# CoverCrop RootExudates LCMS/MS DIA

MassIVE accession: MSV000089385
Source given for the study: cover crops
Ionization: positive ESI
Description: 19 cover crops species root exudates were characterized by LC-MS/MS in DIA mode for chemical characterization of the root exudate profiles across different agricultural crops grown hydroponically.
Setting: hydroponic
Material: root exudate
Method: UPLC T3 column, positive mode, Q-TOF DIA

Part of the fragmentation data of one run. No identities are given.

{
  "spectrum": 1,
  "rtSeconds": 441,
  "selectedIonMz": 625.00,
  "msms": [[569.2035, 21], [549.3594, 14], [519.3130, 23], [511.1568, 36], [506.3372, 25], [505.3339, 100], [475.2871, 34], [447.2100, 39], [431.2609, 58], [300.2681, 13], [298.2525, 18], [286.2529, 18], [265.1076, 14], [207.0656, 13]]
}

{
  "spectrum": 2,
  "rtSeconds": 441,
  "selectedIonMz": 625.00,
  "msms": [[569.2028, 17], [519.3129, 24], [512.1605, 25], [511.1570, 99], [506.3376, 24], [505.3340, 100], [475.2866, 31], [447.2104, 25], [431.2608, 45], [298.2527, 16], [286.2530, 17], [265.1070, 23], [207.0656, 22], [149.0232, 20]]
}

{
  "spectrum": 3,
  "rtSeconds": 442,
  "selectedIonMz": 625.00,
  "msms": [[519.3132, 13], [512.1603, 26], [511.1569, 100], [506.3376, 12], [505.3340, 49], [475.2868, 14], [471.1639, 13], [431.2609, 17], [355.0808, 16], [297.0395, 13], [265.1072, 20], [207.0654, 18], [189.0549, 13], [149.0235, 17]]
}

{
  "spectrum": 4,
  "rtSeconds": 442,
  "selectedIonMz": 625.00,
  "msms": [[519.3129, 10], [512.1605, 29], [511.1573, 100], [506.3375, 8], [505.3342, 36], [475.2865, 9], [471.1647, 16], [431.2610, 10], [355.0808, 20], [297.0392, 14], [265.1071, 20], [207.0653, 19], [189.0546, 15], [149.0233, 19]]
}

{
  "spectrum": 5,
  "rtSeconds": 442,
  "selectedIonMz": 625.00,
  "msms": [[519.3134, 8], [512.1613, 22], [511.1566, 100], [506.3375, 7], [505.3344, 30], [475.2870, 7], [471.1648, 16], [413.1230, 8], [355.0811, 20], [297.0396, 14], [265.1072, 19], [207.0652, 19], [189.0548, 16], [149.0233, 18]]
}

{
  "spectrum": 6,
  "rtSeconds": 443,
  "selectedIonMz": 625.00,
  "msms": [[519.3134, 8], [512.1609, 24], [511.1569, 100], [506.3374, 7], [505.3340, 27], [475.2866, 5], [471.1645, 13], [413.1228, 7], [355.0808, 16], [297.0394, 12], [265.1071, 17], [207.0652, 16], [189.0547, 13], [149.0233, 15]]
}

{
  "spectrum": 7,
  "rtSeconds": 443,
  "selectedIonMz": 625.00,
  "msms": [[593.3865, 8], [549.3607, 9], [519.3136, 12], [512.1606, 28], [511.1577, 100], [506.3377, 10], [505.3341, 39], [471.1647, 15], [355.0813, 17], [297.0394, 13], [265.1072, 19], [207.0653, 18], [189.0548, 14], [149.0235, 17]]
}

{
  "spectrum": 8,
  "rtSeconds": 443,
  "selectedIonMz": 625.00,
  "msms": [[593.3862, 13], [549.3602, 14], [519.3134, 17], [512.1606, 25], [511.1574, 100], [506.3379, 13], [505.3344, 53], [471.1651, 13], [355.0813, 15], [297.0395, 11], [265.1072, 18], [207.0654, 17], [189.0550, 12], [149.0234, 16]]
}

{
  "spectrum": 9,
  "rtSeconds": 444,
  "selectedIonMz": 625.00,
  "msms": [[593.3867, 24], [563.3396, 18], [549.3602, 22], [519.3137, 26], [512.1608, 25], [511.1572, 100], [506.3376, 20], [505.3342, 79], [475.2867, 14], [355.0815, 14], [298.2531, 12], [265.1072, 20], [207.0653, 18], [149.0233, 17]]
}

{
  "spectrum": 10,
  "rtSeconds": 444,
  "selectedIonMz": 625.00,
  "msms": [[593.3870, 26], [563.3400, 19], [549.3604, 21], [519.3135, 25], [512.1611, 25], [511.1575, 100], [506.3382, 17], [505.3345, 70], [475.2871, 11], [355.0817, 15], [265.1074, 18], [207.0656, 18], [189.0551, 11], [149.0236, 17]]
}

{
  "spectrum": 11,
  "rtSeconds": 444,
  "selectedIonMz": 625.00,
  "msms": [[593.3867, 19], [563.3396, 13], [549.3602, 15], [519.3132, 15], [512.1607, 26], [511.1570, 100], [505.3341, 43], [471.1649, 11], [355.0811, 16], [297.0395, 11], [265.1074, 16], [207.0654, 17], [189.0548, 12], [149.0233, 17]]
}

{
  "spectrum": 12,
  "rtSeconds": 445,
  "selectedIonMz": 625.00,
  "msms": [[593.3865, 15], [563.3398, 11], [549.3603, 11], [519.3135, 11], [512.1609, 29], [511.1578, 100], [505.3343, 28], [471.1655, 13], [355.0813, 19], [297.0395, 13], [265.1072, 17], [207.0653, 18], [189.0548, 14], [149.0234, 18]]
}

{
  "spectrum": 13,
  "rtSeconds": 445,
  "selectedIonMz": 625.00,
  "msms": [[593.3867, 13], [563.3401, 9], [519.3139, 9], [512.1602, 22], [511.1573, 100], [505.3343, 20], [471.1652, 14], [413.1226, 8], [355.0812, 19], [297.0395, 14], [265.1073, 16], [207.0655, 17], [189.0548, 14], [149.0235, 18]]
}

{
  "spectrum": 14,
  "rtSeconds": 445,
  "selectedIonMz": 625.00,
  "msms": [[593.3871, 10], [563.3401, 7], [519.3135, 6], [512.1620, 22], [511.1572, 100], [505.3347, 13], [471.1652, 12], [413.1234, 7], [355.0814, 16], [297.0398, 12], [265.1076, 14], [207.0658, 15], [189.0550, 12], [149.0234, 15]]
}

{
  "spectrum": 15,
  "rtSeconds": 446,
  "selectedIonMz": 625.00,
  "msms": [[593.3862, 10], [563.3399, 7], [549.3600, 6], [512.1619, 22], [511.1581, 100], [505.3346, 11], [471.1645, 11], [413.1230, 7], [355.0812, 15], [297.0395, 11], [265.1073, 12], [207.0654, 14], [189.0549, 11], [149.0235, 14]]
}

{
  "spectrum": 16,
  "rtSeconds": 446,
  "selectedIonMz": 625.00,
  "msms": [[593.3865, 17], [563.3394, 12], [549.3603, 10], [519.3134, 10], [512.1606, 28], [511.1574, 100], [505.3340, 16], [471.1646, 13], [355.0812, 18], [297.0392, 13], [265.1073, 16], [207.0654, 18], [189.0548, 13], [149.0234, 18]]
}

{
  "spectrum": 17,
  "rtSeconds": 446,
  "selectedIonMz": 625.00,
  "msms": [[593.3869, 25], [563.3394, 17], [563.2573, 16], [549.3605, 12], [519.3138, 13], [512.1608, 26], [511.1573, 100], [505.3344, 18], [471.1652, 12], [355.0812, 15], [265.1072, 16], [207.0655, 16], [189.0550, 11], [149.0235, 17]]
}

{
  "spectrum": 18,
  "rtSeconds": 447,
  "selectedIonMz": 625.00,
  "msms": [[607.3657, 18], [593.3863, 38], [563.3389, 27], [563.2571, 35], [549.3604, 19], [519.3133, 20], [512.1610, 25], [511.1572, 100], [505.3339, 24], [333.1678, 20], [265.1076, 18], [209.1174, 14], [207.0654, 20], [149.0233, 23]]
}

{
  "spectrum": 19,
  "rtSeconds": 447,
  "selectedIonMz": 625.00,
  "msms": [[607.3660, 26], [593.3870, 50], [563.3399, 37], [563.2574, 51], [549.3600, 22], [519.3137, 26], [512.1607, 25], [511.1576, 100], [505.3339, 26], [333.1673, 38], [265.1070, 20], [209.1173, 28], [207.0656, 23], [149.0235, 26]]
}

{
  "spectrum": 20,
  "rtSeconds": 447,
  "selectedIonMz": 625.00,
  "msms": [[607.3658, 27], [593.3865, 48], [563.3391, 36], [563.2573, 41], [549.3596, 20], [519.3135, 24], [512.1609, 25], [511.1572, 100], [505.3344, 22], [333.1674, 43], [265.1072, 20], [209.1174, 31], [207.0655, 24], [149.0234, 28]]
}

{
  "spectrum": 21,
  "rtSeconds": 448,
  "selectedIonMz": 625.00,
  "msms": [[607.3661, 24], [593.3870, 39], [563.3397, 29], [563.2574, 22], [549.3597, 16], [519.3130, 19], [512.1607, 25], [511.1571, 100], [355.0811, 16], [333.1673, 33], [265.1073, 18], [209.1175, 24], [207.0655, 21], [149.0236, 24]]
}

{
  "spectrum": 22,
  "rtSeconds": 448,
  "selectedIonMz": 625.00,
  "msms": [[607.3657, 23], [593.3865, 33], [563.3390, 26], [519.3129, 15], [512.1608, 25], [511.1569, 100], [443.2319, 14], [392.1552, 13], [355.0810, 17], [333.1672, 20], [265.1070, 17], [209.1176, 14], [207.0653, 20], [149.0234, 22]]
}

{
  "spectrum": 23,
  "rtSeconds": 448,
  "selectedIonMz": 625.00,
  "msms": [[613.2252, 16], [607.3653, 23], [593.3862, 32], [563.3395, 25], [519.3127, 14], [512.1605, 25], [511.1570, 100], [477.2210, 14], [443.2321, 17], [392.1553, 23], [355.0813, 18], [265.1073, 17], [207.0651, 19], [149.0235, 21]]
}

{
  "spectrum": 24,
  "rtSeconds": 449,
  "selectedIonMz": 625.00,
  "msms": [[613.2256, 25], [607.3660, 30], [593.3871, 38], [563.3397, 30], [519.3127, 15], [512.1606, 25], [511.1575, 100], [477.2212, 21], [443.2323, 18], [392.1553, 33], [355.0813, 18], [265.1073, 19], [207.0655, 20], [149.0235, 24]]
}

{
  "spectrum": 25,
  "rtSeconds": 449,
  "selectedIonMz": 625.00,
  "msms": [[613.2251, 41], [607.3655, 47], [593.3858, 52], [563.3396, 44], [549.3595, 18], [519.3132, 20], [512.1607, 24], [511.1570, 100], [477.2204, 30], [392.1549, 45], [355.0811, 17], [265.1070, 21], [207.0658, 23], [149.0233, 27]]
}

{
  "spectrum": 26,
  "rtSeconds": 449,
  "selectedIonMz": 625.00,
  "msms": [[613.2250, 76], [607.3654, 79], [593.3860, 79], [563.3394, 66], [549.3593, 27], [519.3119, 28], [511.1573, 100], [477.2202, 37], [392.1552, 55], [300.2685, 29], [298.2527, 27], [265.1072, 26], [207.0656, 30], [149.0235, 33]]
}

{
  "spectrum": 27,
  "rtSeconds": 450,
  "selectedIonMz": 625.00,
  "msms": [[614.2295, 28], [613.2260, 100], [607.3665, 91], [593.3867, 87], [563.3397, 74], [549.3602, 28], [511.1577, 58], [477.2217, 27], [392.1558, 37], [300.2691, 37], [298.2528, 28], [265.1079, 28], [207.0656, 27], [149.0236, 33]]
}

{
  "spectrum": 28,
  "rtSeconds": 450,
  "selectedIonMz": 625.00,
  "msms": [[614.2286, 29], [613.2257, 100], [608.3687, 27], [607.3661, 96], [594.3900, 24], [593.3866, 84], [563.3400, 67], [549.3601, 25], [511.1575, 26], [300.2686, 37], [298.2528, 31], [286.2529, 27], [265.1075, 24], [149.0237, 27]]
}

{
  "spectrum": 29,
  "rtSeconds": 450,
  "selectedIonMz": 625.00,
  "msms": [[614.2287, 29], [613.2249, 96], [608.3686, 28], [607.3657, 100], [594.3887, 24], [593.3859, 88], [563.3393, 66], [549.3589, 25], [300.2679, 42], [298.2527, 35], [286.2531, 30], [265.1068, 24], [207.0656, 26], [98.9839, 27]]
}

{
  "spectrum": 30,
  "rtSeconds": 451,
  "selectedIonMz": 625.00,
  "msms": [[614.2295, 21], [613.2255, 77], [608.3684, 28], [607.3654, 100], [594.3900, 22], [593.3868, 82], [563.3400, 58], [300.2681, 41], [298.2531, 33], [286.2528, 28], [265.1073, 23], [207.0655, 23], [149.0236, 21], [98.9840, 27]]
}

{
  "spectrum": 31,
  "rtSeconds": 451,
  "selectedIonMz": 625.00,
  "msms": [[613.2245, 60], [608.3687, 29], [607.3647, 100], [594.3911, 21], [593.3857, 80], [563.3390, 57], [503.3172, 24], [312.2682, 22], [300.2684, 44], [298.2527, 36], [286.2529, 29], [265.1074, 22], [207.0654, 24], [98.9839, 25]]
}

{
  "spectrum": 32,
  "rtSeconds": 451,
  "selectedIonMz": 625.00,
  "msms": [[613.2253, 52], [608.3684, 30], [607.3658, 100], [594.3892, 21], [593.3859, 76], [563.3389, 45], [503.3172, 24], [444.2002, 23], [312.2684, 24], [300.2685, 46], [298.2529, 35], [286.2526, 28], [135.0801, 22], [98.9841, 21]]
}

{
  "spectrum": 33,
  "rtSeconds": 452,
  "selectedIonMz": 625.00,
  "msms": [[613.2261, 62], [608.3685, 29], [607.3658, 100], [594.3892, 22], [593.3865, 77], [591.2530, 59], [563.3396, 45], [503.3177, 25], [444.2011, 27], [312.2690, 25], [300.2687, 60], [298.2531, 40], [286.2532, 32], [135.0804, 26]]
}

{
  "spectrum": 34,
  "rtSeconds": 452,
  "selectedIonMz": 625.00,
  "msms": [[613.2261, 37], [608.3684, 15], [607.3650, 51], [593.3864, 42], [592.2557, 31], [591.2525, 100], [563.3392, 23], [505.3334, 13], [503.3167, 17], [444.2011, 13], [312.2689, 15], [300.2688, 39], [298.2524, 22], [286.2527, 18]]
}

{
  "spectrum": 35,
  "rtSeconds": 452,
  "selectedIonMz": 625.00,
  "msms": [[613.2269, 20], [607.3660, 24], [593.3861, 19], [592.2561, 30], [591.2522, 100], [563.3397, 10], [505.3338, 7], [503.3164, 8], [312.2696, 9], [300.2686, 21], [298.2526, 10], [286.2529, 9], [237.1122, 10], [147.1026, 7]]
}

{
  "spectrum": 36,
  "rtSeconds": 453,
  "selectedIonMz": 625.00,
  "msms": [[613.2272, 14], [607.3647, 14], [607.2239, 5], [593.3851, 12], [593.2582, 6], [592.2553, 30], [591.2516, 100], [563.3388, 5], [312.2687, 6], [300.2688, 14], [298.2527, 7], [293.1757, 6], [286.2523, 6], [237.1127, 10]]
}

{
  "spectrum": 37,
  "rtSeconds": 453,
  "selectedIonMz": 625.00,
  "msms": [[613.2275, 12], [607.3649, 11], [607.2239, 6], [593.3853, 10], [593.2590, 7], [592.2554, 28], [591.2518, 100], [497.2704, 5], [312.2678, 6], [300.2683, 11], [298.2535, 6], [293.1749, 6], [286.2521, 5], [237.1127, 10]]
}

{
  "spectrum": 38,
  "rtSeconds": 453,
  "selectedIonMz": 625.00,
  "msms": [[613.2270, 12], [607.3655, 11], [593.3853, 10], [592.2556, 28], [591.2521, 100], [497.2707, 6], [481.2323, 7], [475.2414, 9], [312.2686, 7], [300.2678, 12], [298.2531, 7], [293.1749, 6], [288.2692, 7], [237.1125, 10]]
}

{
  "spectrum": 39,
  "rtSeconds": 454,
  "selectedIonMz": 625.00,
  "msms": [[613.2266, 15], [609.1583, 9], [607.3640, 12], [593.3857, 13], [592.2557, 28], [591.2522, 100], [481.2311, 10], [475.2414, 38], [339.1209, 14], [312.2687, 11], [300.2683, 17], [298.2529, 10], [288.2684, 10], [237.1124, 9]]
}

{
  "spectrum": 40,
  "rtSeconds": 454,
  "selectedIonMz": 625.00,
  "msms": [[613.2262, 16], [609.1572, 15], [607.3647, 12], [593.3855, 14], [592.2564, 21], [591.2529, 73], [476.2449, 24], [475.2410, 100], [339.1212, 38], [333.1043, 23], [312.2679, 12], [300.2687, 21], [288.2681, 12], [159.0768, 12]]
}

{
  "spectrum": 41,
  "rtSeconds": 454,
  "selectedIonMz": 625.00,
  "msms": [[613.2256, 9], [609.1572, 10], [607.3652, 7], [593.3854, 8], [591.2543, 22], [476.2450, 24], [475.2412, 100], [339.1217, 34], [333.1047, 21], [312.2686, 7], [300.2687, 14], [298.2529, 7], [221.1183, 12], [159.0765, 13]]
}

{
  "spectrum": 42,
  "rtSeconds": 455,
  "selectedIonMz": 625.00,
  "msms": [[613.2253, 7], [609.1575, 8], [593.3854, 6], [591.2554, 7], [476.2447, 25], [475.2411, 100], [435.2499, 6], [339.1211, 30], [333.1044, 19], [312.2679, 6], [300.2686, 11], [298.2536, 6], [221.1177, 12], [159.0763, 14]]
}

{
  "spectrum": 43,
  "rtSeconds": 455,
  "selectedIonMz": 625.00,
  "msms": [[613.2256, 6], [609.1568, 8], [593.3850, 6], [476.2444, 24], [475.2408, 100], [435.2499, 6], [339.1211, 29], [333.1040, 19], [323.1830, 6], [300.2679, 13], [298.2529, 6], [236.1435, 7], [221.1175, 12], [159.0762, 14]]
}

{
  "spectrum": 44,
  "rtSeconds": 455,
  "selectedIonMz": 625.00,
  "msms": [[609.1577, 10], [476.2448, 25], [475.2411, 100], [418.2518, 7], [396.2392, 6], [339.1210, 31], [333.1043, 21], [323.1827, 16], [312.2680, 8], [300.2685, 19], [298.2528, 7], [236.1436, 11], [221.1180, 13], [159.0767, 13]]
}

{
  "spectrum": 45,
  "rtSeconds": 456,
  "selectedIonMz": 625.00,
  "msms": [[609.1573, 16], [476.2449, 24], [475.2408, 100], [418.2518, 11], [339.1210, 38], [333.1042, 26], [323.1827, 45], [312.2684, 13], [300.2688, 33], [298.2525, 10], [236.1435, 19], [221.1190, 15], [159.0767, 12], [139.0753, 10]]
}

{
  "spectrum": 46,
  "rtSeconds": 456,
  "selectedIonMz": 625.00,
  "msms": [[609.1578, 22], [476.2456, 19], [475.2415, 79], [418.2528, 19], [339.1216, 40], [333.1046, 25], [324.1855, 16], [323.1828, 100], [312.2680, 20], [300.2686, 46], [298.2531, 14], [236.1433, 27], [221.1183, 13], [139.0752, 20]]
}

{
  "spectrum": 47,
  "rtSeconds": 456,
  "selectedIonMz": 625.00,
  "msms": [[609.1574, 16], [475.2417, 30], [440.2654, 12], [418.2517, 16], [396.2401, 11], [339.1215, 23], [333.1049, 13], [324.1861, 17], [323.1828, 100], [312.2681, 17], [300.2684, 33], [298.2530, 12], [236.1437, 20], [139.0755, 22]]
}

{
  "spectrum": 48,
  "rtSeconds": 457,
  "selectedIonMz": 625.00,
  "msms": [[609.1577, 15], [475.2419, 12], [440.2651, 14], [418.2530, 18], [396.2403, 12], [339.1216, 15], [324.1861, 17], [323.1828, 100], [312.2683, 19], [300.2685, 31], [298.2531, 13], [286.2531, 10], [236.1438, 16], [139.0754, 20]]
}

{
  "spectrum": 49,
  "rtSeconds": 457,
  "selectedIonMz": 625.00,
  "msms": [[609.1572, 16], [440.2668, 22], [418.2531, 27], [396.2401, 14], [379.2096, 13], [351.2077, 15], [324.1862, 16], [323.1829, 100], [312.2688, 24], [300.2687, 35], [298.2539, 17], [260.1642, 17], [236.1442, 14], [139.0754, 20]]
}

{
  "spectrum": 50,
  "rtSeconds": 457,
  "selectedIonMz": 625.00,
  "msms": [[609.1573, 21], [462.2768, 19], [440.2652, 39], [418.2523, 39], [396.2394, 24], [379.2093, 25], [351.2047, 61], [323.1824, 100], [312.2681, 38], [300.2685, 55], [298.2522, 26], [260.1641, 32], [178.0854, 21], [139.0758, 20]]
}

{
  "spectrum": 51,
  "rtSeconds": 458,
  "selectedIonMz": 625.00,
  "msms": [[462.2780, 18], [440.2651, 37], [418.2524, 39], [396.2397, 21], [379.2086, 29], [352.2072, 20], [351.2042, 100], [323.1826, 46], [312.2688, 37], [300.2683, 48], [298.2524, 26], [260.1644, 29], [178.0860, 21], [133.0878, 20]]
}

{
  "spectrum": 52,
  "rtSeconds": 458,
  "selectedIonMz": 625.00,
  "msms": [[611.3030, 18], [462.2780, 16], [440.2658, 27], [439.3565, 25], [418.2526, 28], [397.1869, 15], [379.2085, 22], [352.2081, 21], [351.2043, 100], [312.2681, 25], [300.2681, 35], [298.2527, 16], [260.1630, 16], [112.1123, 18]]
}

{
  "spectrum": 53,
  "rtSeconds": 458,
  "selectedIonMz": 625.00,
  "msms": [[611.3027, 38], [509.1413, 17], [462.2787, 18], [440.2656, 27], [439.3563, 37], [418.2524, 25], [379.2090, 20], [352.2077, 22], [351.2041, 100], [312.2679, 23], [300.2688, 35], [298.2532, 16], [266.1901, 15], [112.1120, 19]]
}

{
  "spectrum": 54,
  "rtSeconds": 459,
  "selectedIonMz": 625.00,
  "msms": [[612.3075, 20], [611.3039, 65], [509.1430, 26], [462.2785, 21], [440.2658, 33], [439.3567, 42], [418.2521, 25], [352.2071, 20], [351.2046, 100], [312.2690, 27], [300.2686, 38], [298.2523, 17], [266.1902, 25], [112.1125, 21]]
}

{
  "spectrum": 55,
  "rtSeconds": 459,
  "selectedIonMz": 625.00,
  "msms": [[612.3064, 29], [611.3035, 96], [509.1417, 38], [462.2786, 32], [440.2657, 48], [439.3564, 47], [418.2533, 38], [351.2045, 100], [322.1775, 28], [312.2685, 36], [300.2687, 57], [298.2535, 23], [266.1901, 48], [112.1126, 26]]
}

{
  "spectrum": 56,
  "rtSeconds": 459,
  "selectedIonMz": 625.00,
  "msms": [[612.3066, 29], [611.3031, 100], [509.1434, 43], [462.2785, 42], [440.2664, 57], [439.3566, 37], [418.2529, 45], [351.2043, 79], [322.1780, 42], [312.2682, 49], [300.2684, 78], [298.2531, 29], [266.1908, 73], [112.1123, 28]]
}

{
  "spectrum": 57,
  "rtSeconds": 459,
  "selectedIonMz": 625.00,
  "msms": [[611.3038, 87], [509.1425, 40], [462.2793, 60], [440.2654, 76], [418.2522, 53], [351.2046, 50], [322.1779, 42], [312.2687, 62], [300.2685, 100], [298.2531, 40], [266.1904, 90], [149.0232, 31], [133.0869, 34], [112.1123, 32]]
}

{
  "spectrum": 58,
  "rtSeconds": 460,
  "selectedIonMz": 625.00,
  "msms": [[611.3037, 40], [536.3176, 28], [484.2896, 26], [462.2777, 56], [440.7676, 27], [440.2650, 62], [418.2523, 46], [397.1849, 27], [312.2683, 53], [300.2682, 100], [298.2523, 34], [266.1899, 79], [207.0659, 31], [149.0235, 29]]
}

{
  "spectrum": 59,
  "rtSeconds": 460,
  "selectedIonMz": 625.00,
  "msms": [[536.3181, 41], [484.2913, 32], [465.1155, 29], [462.2788, 64], [440.2659, 64], [418.2525, 47], [397.1859, 27], [312.2686, 59], [300.2688, 100], [298.2523, 33], [266.1907, 66], [207.0653, 31], [149.0237, 28], [133.0872, 31]]
}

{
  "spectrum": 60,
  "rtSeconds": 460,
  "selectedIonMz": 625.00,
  "msms": [[536.3194, 48], [484.2902, 36], [465.1153, 81], [462.2788, 67], [440.2658, 72], [418.2520, 49], [397.1855, 34], [312.2681, 63], [300.2686, 100], [298.2530, 40], [288.2690, 35], [266.1906, 57], [207.0659, 36], [133.0874, 33]]
}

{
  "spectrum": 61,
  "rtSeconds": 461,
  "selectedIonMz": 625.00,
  "msms": [[536.3182, 22], [484.2915, 25], [466.1191, 21], [465.1154, 100], [462.2794, 41], [440.2652, 41], [418.2532, 26], [397.1841, 25], [317.0996, 28], [312.2679, 38], [300.2685, 58], [298.2529, 22], [266.1905, 27], [207.0654, 23]]
}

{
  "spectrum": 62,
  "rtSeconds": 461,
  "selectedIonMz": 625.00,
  "msms": [[484.2921, 20], [466.1186, 21], [465.1156, 100], [462.2787, 30], [440.2656, 28], [418.2535, 18], [397.1844, 18], [329.1355, 42], [317.1001, 32], [312.2682, 26], [300.2684, 40], [298.2532, 16], [266.1906, 17], [149.0237, 18]]
}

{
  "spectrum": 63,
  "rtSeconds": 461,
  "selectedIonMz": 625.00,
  "msms": [[484.2931, 15], [466.1187, 18], [465.1156, 79], [462.2792, 23], [440.2653, 19], [397.1851, 13], [372.2429, 22], [330.1390, 18], [329.1361, 100], [317.0997, 22], [312.2686, 18], [300.2689, 29], [149.0236, 12], [105.0333, 24]]
}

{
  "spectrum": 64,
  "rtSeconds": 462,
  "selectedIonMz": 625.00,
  "msms": [[484.2917, 6], [466.1189, 6], [465.1152, 25], [462.2791, 9], [440.2656, 7], [399.1989, 5], [372.2431, 16], [330.1390, 18], [329.1357, 100], [317.0995, 7], [312.2687, 8], [300.2680, 12], [105.0335, 23], [77.0387, 6]]
}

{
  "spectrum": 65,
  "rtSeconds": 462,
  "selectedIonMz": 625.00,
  "msms": [[465.1154, 9], [462.2778, 5], [372.2431, 13], [330.1392, 22], [329.1360, 100], [312.2682, 4], [300.2682, 7], [169.1009, 5], [154.0771, 5], [141.0699, 6], [128.0622, 5], [115.0541, 4], [105.0335, 25], [77.0386, 7]]
}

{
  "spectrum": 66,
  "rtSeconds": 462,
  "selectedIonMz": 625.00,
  "msms": [[372.2433, 10], [330.1395, 24], [329.3198, 5], [329.1370, 100], [300.2688, 5], [173.0575, 5], [169.1016, 7], [154.0772, 7], [153.0695, 6], [141.0699, 8], [128.0625, 7], [115.0544, 5], [105.0339, 31], [77.0389, 9]]
}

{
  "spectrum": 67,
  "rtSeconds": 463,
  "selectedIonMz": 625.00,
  "msms": [[372.2428, 6], [330.1391, 27], [329.3191, 5], [329.1368, 100], [173.0574, 6], [169.1012, 8], [154.0772, 9], [153.0693, 8], [152.0619, 6], [141.0699, 10], [128.0620, 8], [115.0541, 6], [105.0336, 35], [77.0388, 10]]
}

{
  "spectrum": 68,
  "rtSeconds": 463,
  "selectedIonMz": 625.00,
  "msms": [[330.1394, 16], [329.1360, 100], [173.0576, 5], [169.1014, 6], [154.0771, 7], [153.0694, 6], [152.0622, 5], [141.0700, 8], [128.0621, 7], [115.0544, 5], [105.0337, 26], [77.0387, 8]]
}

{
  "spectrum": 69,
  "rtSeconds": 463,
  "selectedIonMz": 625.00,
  "msms": [[330.1394, 28], [329.3194, 6], [329.1375, 100], [173.0574, 7], [169.1013, 9], [154.0772, 12], [153.0694, 10], [152.0619, 7], [141.0701, 13], [129.0690, 6], [128.0621, 11], [115.0545, 7], [105.0336, 38], [77.0388, 11]]
}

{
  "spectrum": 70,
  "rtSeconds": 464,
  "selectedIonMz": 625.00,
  "msms": [[330.1396, 29], [329.3194, 6], [329.1375, 100], [173.0577, 7], [169.1015, 10], [154.0774, 12], [153.0695, 10], [152.0621, 7], [141.0701, 13], [129.0693, 6], [128.0623, 10], [115.0546, 7], [105.0337, 38], [77.0389, 11]]
}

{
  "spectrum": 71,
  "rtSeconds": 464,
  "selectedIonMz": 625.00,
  "msms": [[330.1392, 26], [329.3192, 5], [329.1369, 100], [173.0574, 7], [169.1010, 10], [154.0772, 12], [153.0695, 10], [152.0618, 7], [141.0697, 13], [129.0690, 6], [128.0620, 10], [115.0546, 7], [105.0337, 37], [77.0389, 10]]
}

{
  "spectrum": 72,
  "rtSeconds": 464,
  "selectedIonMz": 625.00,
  "msms": [[330.1392, 24], [329.1366, 100], [300.2686, 6], [173.0574, 6], [169.1011, 9], [154.0770, 11], [153.0696, 9], [152.0620, 7], [141.0700, 12], [129.0690, 6], [128.0623, 9], [115.0545, 6], [105.0337, 34], [77.0386, 10]]
}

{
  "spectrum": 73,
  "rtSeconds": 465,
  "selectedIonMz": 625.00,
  "msms": [[399.1987, 8], [330.1389, 21], [329.1360, 100], [300.2685, 6], [173.0576, 6], [169.1011, 9], [154.0771, 10], [153.0693, 8], [152.0621, 6], [141.0697, 11], [128.0621, 8], [115.0546, 6], [105.0337, 31], [77.0387, 8]]
}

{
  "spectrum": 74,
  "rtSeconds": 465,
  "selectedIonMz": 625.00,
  "msms": [[569.1984, 9], [435.2604, 6], [399.1984, 13], [330.1395, 18], [329.1360, 100], [312.2685, 7], [300.2684, 9], [169.1009, 8], [154.0772, 8], [153.0690, 7], [141.0699, 9], [128.0623, 8], [105.0336, 27], [77.0388, 7]]
}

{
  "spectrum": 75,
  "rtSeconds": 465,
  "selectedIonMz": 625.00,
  "msms": [[569.1996, 19], [536.3187, 15], [484.2910, 8], [435.2614, 11], [399.1985, 21], [330.1394, 17], [329.1360, 100], [324.2149, 7], [312.2682, 12], [300.2685, 13], [169.1012, 8], [141.0699, 9], [128.0626, 8], [105.0338, 26]]
}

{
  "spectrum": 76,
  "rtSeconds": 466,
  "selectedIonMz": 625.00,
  "msms": [[569.1986, 42], [536.3181, 37], [506.3049, 14], [484.2913, 15], [435.2609, 21], [399.1985, 38], [330.1386, 17], [329.1357, 100], [324.2148, 36], [313.1440, 13], [312.2686, 26], [300.2681, 30], [152.1068, 17], [105.0337, 27]]
}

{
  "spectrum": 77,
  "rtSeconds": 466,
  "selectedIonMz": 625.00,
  "msms": [[569.1985, 73], [536.3179, 52], [506.3031, 22], [484.2911, 26], [435.2614, 28], [399.1986, 48], [329.1360, 76], [324.2142, 100], [313.1412, 28], [312.2679, 43], [302.3011, 25], [300.2684, 52], [265.1075, 23], [152.1077, 24]]
}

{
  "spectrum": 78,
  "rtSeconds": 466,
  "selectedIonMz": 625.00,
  "msms": [[569.1992, 47], [536.3196, 26], [506.3045, 18], [484.2917, 18], [399.1983, 24], [329.1365, 29], [325.2164, 17], [324.2146, 100], [313.1416, 26], [312.2683, 33], [302.3027, 35], [300.2688, 39], [265.1077, 15], [207.0652, 16]]
}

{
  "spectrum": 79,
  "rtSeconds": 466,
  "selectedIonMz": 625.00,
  "msms": [[617.1839, 15], [569.1985, 39], [506.3049, 16], [484.2914, 17], [399.1978, 21], [329.1363, 21], [325.2160, 16], [324.2144, 100], [313.1413, 27], [312.2684, 32], [302.3036, 45], [300.2683, 39], [280.2051, 15], [265.1083, 16]]
}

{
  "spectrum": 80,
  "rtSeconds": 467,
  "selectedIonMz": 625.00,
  "msms": [[569.1996, 44], [506.3050, 24], [484.2903, 25], [423.1997, 47], [399.1933, 21], [329.1365, 42], [325.2168, 19], [324.2144, 100], [313.1420, 32], [312.2689, 44], [302.3032, 56], [300.2681, 52], [280.2062, 20], [265.1077, 22]]
}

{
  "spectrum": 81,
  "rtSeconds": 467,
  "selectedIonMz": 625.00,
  "msms": [[569.1992, 32], [506.3031, 20], [484.2916, 20], [467.2596, 19], [424.2028, 20], [423.1991, 100], [329.1355, 81], [324.2145, 60], [313.1419, 28], [312.2684, 36], [302.3026, 37], [300.2687, 47], [265.1091, 19], [194.1535, 23]]
}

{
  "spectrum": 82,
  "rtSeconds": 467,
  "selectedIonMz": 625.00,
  "msms": [[569.1979, 17], [467.2598, 13], [424.2029, 20], [423.1990, 100], [330.1397, 19], [329.1356, 99], [324.2141, 18], [313.1432, 12], [312.2685, 22], [302.3033, 13], [300.2681, 29], [194.1540, 22], [155.0851, 16], [105.0339, 19]]
}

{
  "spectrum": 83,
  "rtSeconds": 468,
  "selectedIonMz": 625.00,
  "msms": [[569.1968, 10], [467.2590, 9], [424.2026, 17], [423.1987, 86], [330.1391, 18], [329.1357, 100], [312.2681, 14], [300.2681, 18], [194.1543, 14], [155.0855, 18], [153.0692, 11], [129.0682, 12], [128.0623, 11], [105.0338, 18]]
}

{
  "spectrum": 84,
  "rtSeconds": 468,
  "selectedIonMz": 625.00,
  "msms": [[569.1968, 7], [424.2024, 12], [423.1989, 62], [330.1391, 18], [329.1359, 100], [312.2683, 10], [300.2684, 12], [194.1540, 9], [155.0855, 17], [153.0698, 10], [129.0690, 11], [128.0621, 10], [115.0545, 7], [105.0338, 18]]
}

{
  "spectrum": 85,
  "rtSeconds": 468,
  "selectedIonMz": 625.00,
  "msms": [[609.1572, 8], [569.1962, 8], [424.2024, 9], [423.1992, 48], [330.1394, 18], [329.1359, 100], [312.2683, 9], [300.2685, 10], [155.0854, 18], [153.0695, 10], [129.0689, 10], [128.0618, 8], [115.0544, 7], [105.0336, 18]]
}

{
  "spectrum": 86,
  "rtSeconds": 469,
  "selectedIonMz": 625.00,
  "msms": [[609.1575, 9], [569.1942, 9], [423.1998, 34], [399.1902, 7], [330.1396, 18], [329.1361, 100], [312.2682, 8], [300.2682, 10], [155.0852, 17], [153.0696, 8], [129.0690, 10], [128.0620, 9], [115.0547, 7], [105.0338, 17]]
}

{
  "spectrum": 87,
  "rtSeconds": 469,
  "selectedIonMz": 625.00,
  "msms": [[609.1578, 13], [569.1946, 13], [423.2008, 24], [330.1393, 17], [329.1358, 100], [312.2683, 9], [300.2683, 11], [265.1077, 8], [207.0656, 9], [155.0852, 17], [153.0695, 8], [129.0690, 10], [128.0623, 9], [105.0338, 17]]
}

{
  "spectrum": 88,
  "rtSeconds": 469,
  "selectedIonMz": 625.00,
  "msms": [[609.1576, 17], [569.1951, 19], [423.2022, 18], [330.1390, 18], [329.1360, 100], [312.2689, 13], [300.2683, 16], [295.1320, 10], [289.1147, 13], [265.1076, 13], [207.0651, 13], [155.0849, 16], [149.0234, 12], [105.0336, 16]]
}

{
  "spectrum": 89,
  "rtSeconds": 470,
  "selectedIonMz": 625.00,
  "msms": [[609.1577, 29], [569.1956, 31], [330.1387, 16], [329.1356, 100], [314.2846, 16], [312.2679, 23], [300.2685, 28], [295.1314, 24], [289.1144, 33], [265.1069, 24], [207.0649, 22], [155.0854, 17], [149.0232, 23], [105.0339, 18]]
}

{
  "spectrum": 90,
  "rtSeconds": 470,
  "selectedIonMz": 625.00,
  "msms": [[609.1560, 64], [569.1955, 55], [567.2747, 30], [367.2084, 31], [329.1361, 100], [314.2833, 35], [312.2680, 47], [302.2841, 28], [300.2684, 52], [295.1316, 58], [289.1143, 81], [265.1074, 54], [207.0652, 44], [149.0232, 48]]
}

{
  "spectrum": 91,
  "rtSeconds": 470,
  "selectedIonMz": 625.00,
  "msms": [[609.1566, 93], [569.1935, 62], [567.2726, 39], [367.2079, 46], [329.1359, 72], [314.2835, 45], [312.2679, 60], [302.2845, 39], [300.2684, 65], [295.1311, 73], [289.1141, 100], [265.1070, 67], [207.0656, 59], [149.0230, 53]]
}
